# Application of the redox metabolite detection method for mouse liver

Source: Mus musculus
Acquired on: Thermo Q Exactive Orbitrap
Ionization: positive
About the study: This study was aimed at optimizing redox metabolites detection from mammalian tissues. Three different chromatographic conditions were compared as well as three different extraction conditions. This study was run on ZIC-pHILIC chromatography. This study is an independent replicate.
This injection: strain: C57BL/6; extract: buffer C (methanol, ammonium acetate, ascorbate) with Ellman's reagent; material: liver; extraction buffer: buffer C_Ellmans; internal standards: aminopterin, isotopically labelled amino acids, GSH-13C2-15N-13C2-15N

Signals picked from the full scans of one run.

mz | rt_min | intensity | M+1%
198.001 | 11.24 | 2.2e4 | -
261.037 | 11.28 | 1.5e5 | -
243.026 | 11.28 | 1.3e5 | -
207.005 | 11.28 | 9.2e4 | -
278.063 | 11.28 | 7.7e4 | -
333.058 | 11.28 | 3.2e4 | -
340.010 | 11.28 | 3.0e4 | -
326.982 | 11.28 | 2.5e4 | -
154.086 | 11.28 | 2.2e4 | -
338.341 | 11.28 | 2.1e4 | -
120.044 | 11.28 | 1.9e4 | -
178.131 | 11.28 | 1.8e4 | -
360.996 | 11.31 | 3.0e4 | -
203.956 | 11.31 | 3.0e4 | -
122.060 | 11.31 | 2.5e4 | -
320.975 | 11.31 | 1.9e4 | -
220.178 | 11.31 | 1.9e4 | -
405.300 | 11.31 | 1.7e4 | -
427.095 | 11.35 | 7.0e4 | -
746.097 | 11.35 | 6.7e4 | -
327.253 | 11.35 | 3.4e4 | -
239.932 | 11.35 | 3.1e4 | -
203.007 | 11.35 | 2.9e4 | -
280.105 | 11.35 | 2.8e4 | -
476.322 | 11.35 | 2.7e4 | -
186.185 | 11.35 | 2.5e4 | -
187.133 | 11.39 | 2.7e4 | -
332.005 | 11.39 | 2.4e4 | -
164.136 | 11.39 | 2.3e4 | -
464.144 | 11.39 | 2.2e4 | -
168.138 | 11.39 | 2.0e4 | -
600.519 | 11.39 | 2.0e4 | -
689.210 | 11.42 | 3.6e4 | -
237.170 | 11.42 | 2.4e4 | -
685.203 | 11.42 | 2.3e4 | -
164.930 | 11.46 | 1.1e5 | -
256.263 | 11.46 | 3.1e4 | -
431.384 | 11.46 | 2.7e4 | -
460.269 | 11.46 | 2.5e4 | -
211.169 | 11.46 | 2.4e4 | -
230.140 | 11.46 | 2.2e4 | -
141.066 | 11.46 | 2.2e4 | -
100.024 | 11.46 | 2.0e4 | -
129.139 | 11.46 | 1.9e4 | -
614.482 | 11.46 | 1.9e4 | -
140.082 | 11.46 | 1.7e4 | -
156.102 | 11.46 | 1.7e4 | -
250.051 | 11.49 | 4.0e4 | -
220.925 | 11.49 | 3.9e4 | -
138.091 | 11.49 | 3.6e4 | -
340.268 | 11.49 | 3.6e4 | -
493.350 | 11.49 | 3.4e4 | -
137.984 | 11.49 | 3.4e4 | -
172.097 | 11.49 | 3.2e4 | -
186.944 | 11.49 | 3.2e4 | -
305.268 | 11.49 | 2.8e4 | -
166.098 | 11.49 | 2.6e4 | -
316.188 | 11.49 | 2.4e4 | -
234.918 | 11.49 | 2.4e4 | -
170.129 | 11.49 | 2.3e4 | -
550.217 | 11.49 | 2.2e4 | -
127.112 | 11.49 | 2.2e4 | -
363.924 | 11.49 | 2.1e4 | -
127.087 | 11.49 | 2.0e4 | -
214.032 | 11.49 | 1.9e4 | -
192.050 | 11.53 | 4.9e4 | -
488.301 | 11.53 | 3.3e4 | -
229.235 | 11.53 | 3.3e4 | -
240.142 | 11.53 | 3.2e4 | -
109.101 | 11.53 | 3.2e4 | -
154.086 | 11.53 | 3.0e4 | -
424.363 | 11.53 | 3.0e4 | -
521.381 | 11.53 | 2.9e4 | -
122.006 | 11.53 | 2.9e4 | -
239.103 | 11.53 | 2.9e4 | -
138.055 | 11.53 | 2.8e4 | -
287.222 | 11.53 | 2.5e4 | -
588.446 | 11.53 | 2.4e4 | -
300.201 | 11.53 | 2.2e4 | -
103.956 | 11.53 | 2.1e4 | -
185.154 | 11.53 | 2.1e4 | -
111.117 | 11.53 | 1.7e4 | -
214.180 | 11.57 | 3.3e4 | -
244.191 | 11.57 | 3.0e4 | -
118.069 | 11.57 | 2.2e4 | -
230.175 | 11.57 | 2.0e4 | -
224.084 | 11.57 | 2.0e4 | -
297.058 | 11.57 | 2.0e4 | -
266.115 | 11.57 | 1.7e4 | -
645.131 | 11.60 | 6.9e4 | -
217.007 | 11.60 | 6.0e4 | -
231.950 | 11.60 | 3.6e4 | -
211.003 | 11.60 | 3.5e4 | -
196.941 | 11.60 | 3.5e4 | -
232.170 | 11.60 | 2.7e4 | -
116.071 | 11.60 | 2.2e4 | -
163.112 | 11.60 | 2.1e4 | -
134.967 | 11.64 | 3.8e4 | -
159.138 | 11.64 | 3.0e4 | -
127.075 | 11.64 | 2.8e4 | -
220.133 | 11.64 | 2.8e4 | -
195.025 | 11.64 | 2.8e4 | -
336.311 | 11.64 | 2.7e4 | -
173.154 | 11.64 | 2.6e4 | -
600.519 | 11.64 | 2.4e4 | -
278.269 | 11.64 | 2.4e4 | -
99.055 | 11.64 | 2.3e4 | -
220.178 | 11.64 | 2.1e4 | -
75.094 | 11.64 | 1.7e4 | -
156.949 | 11.68 | 1.4e5 | -
232.985 | 11.68 | 6.2e4 | -
230.916 | 11.68 | 4.3e4 | -
191.958 | 11.68 | 3.7e4 | -
190.924 | 11.68 | 3.7e4 | -
177.091 | 11.68 | 2.6e4 | -
125.038 | 11.68 | 2.5e4 | -
144.102 | 11.68 | 2.5e4 | -
215.973 | 11.68 | 2.5e4 | -
332.999 | 11.68 | 2.4e4 | -
174.998 | 11.68 | 2.0e4 | -
175.144 | 11.71 | 5.1e4 | -
570.457 | 11.71 | 3.8e4 | -
183.102 | 11.71 | 3.5e4 | -
220.182 | 11.71 | 2.9e4 | -
166.108 | 11.71 | 2.8e4 | -
148.061 | 11.71 | 2.6e4 | -
96.044 | 11.71 | 2.2e4 | -
247.227 | 11.71 | 2.0e4 | -
122.071 | 11.75 | 4.8e4 | -
197.154 | 11.75 | 2.9e4 | -
370.098 | 11.75 | 2.5e4 | -
222.113 | 11.75 | 2.4e4 | -
445.120 | 11.75 | 2.2e4 | -
144.048 | 11.75 | 2.0e4 | -
375.053 | 11.79 | 3.3e4 | -
357.283 | 11.79 | 2.9e4 | -
211.169 | 11.79 | 2.8e4 | -
102.091 | 11.79 | 2.7e4 | -
203.007 | 11.79 | 2.2e4 | -
432.238 | 11.79 | 2.1e4 | -
280.162 | 11.79 | 2.1e4 | -
180.160 | 11.79 | 1.8e4 | -
657.124 | 11.82 | 1.0e5 | -
242.642 | 11.82 | 6.7e4 | -
651.106 | 11.82 | 6.4e4 | -
611.184 | 11.82 | 3.3e4 | -
125.096 | 11.82 | 3.3e4 | -
695.070 | 11.82 | 2.4e4 | -
178.131 | 11.82 | 2.3e4 | -
250.051 | 11.86 | 7.3e4 | -
619.166 | 11.86 | 5.7e4 | -
679.105 | 11.86 | 4.6e4 | -
669.079 | 11.86 | 4.4e4 | -
755.089 | 11.86 | 3.8e4 | -
362.211 | 11.86 | 3.1e4 | -
218.975 | 11.86 | 3.1e4 | -
673.089 | 11.86 | 3.1e4 | -
198.001 | 11.86 | 2.9e4 | -
142.086 | 11.86 | 2.8e4 | -
239.923 | 11.86 | 2.7e4 | -
109.101 | 11.86 | 2.7e4 | -
217.107 | 11.86 | 2.5e4 | -
612.182 | 11.86 | 2.3e4 | -
557.246 | 11.86 | 2.2e4 | -
139.076 | 11.86 | 2.0e4 | -
100.024 | 11.86 | 2.0e4 | -
400.254 | 11.86 | 1.8e4 | -
164.921 | 11.90 | 1.3e5 | -
142.939 | 11.90 | 1.3e5 | -
262.888 | 11.90 | 3.9e4 | -
435.300 | 11.90 | 3.8e4 | -
260.001 | 11.90 | 3.2e4 | -
123.081 | 11.90 | 2.7e4 | -
204.913 | 11.90 | 2.6e4 | -
449.366 | 11.90 | 2.6e4 | -
259.021 | 11.90 | 2.5e4 | -
124.059 | 11.90 | 2.5e4 | -
237.170 | 11.90 | 2.5e4 | -
280.105 | 11.90 | 2.4e4 | -
168.138 | 11.90 | 2.3e4 | -
277.180 | 11.90 | 2.0e4 | -
157.086 | 11.90 | 2.0e4 | -
476.322 | 11.90 | 1.8e4 | -
226.159 | 11.93 | 3.6e4 | -
457.158 | 11.93 | 3.4e4 | -
117.139 | 11.93 | 3.4e4 | -
178.036 | 11.93 | 3.4e4 | -
170.118 | 11.93 | 3.0e4 | -
573.491 | 11.93 | 2.9e4 | -
240.957 | 11.93 | 2.9e4 | -
157.029 | 11.93 | 2.7e4 | -
363.914 | 11.93 | 2.5e4 | -
164.128 | 11.93 | 2.4e4 | -
405.300 | 11.93 | 1.9e4 | -
444.031 | 11.97 | 6.5e4 | -
304.300 | 11.97 | 3.9e4 | -
268.104 | 11.97 | 3.2e4 | -
169.086 | 11.97 | 2.6e4 | -
125.038 | 11.97 | 2.6e4 | -
417.040 | 11.97 | 2.5e4 | -
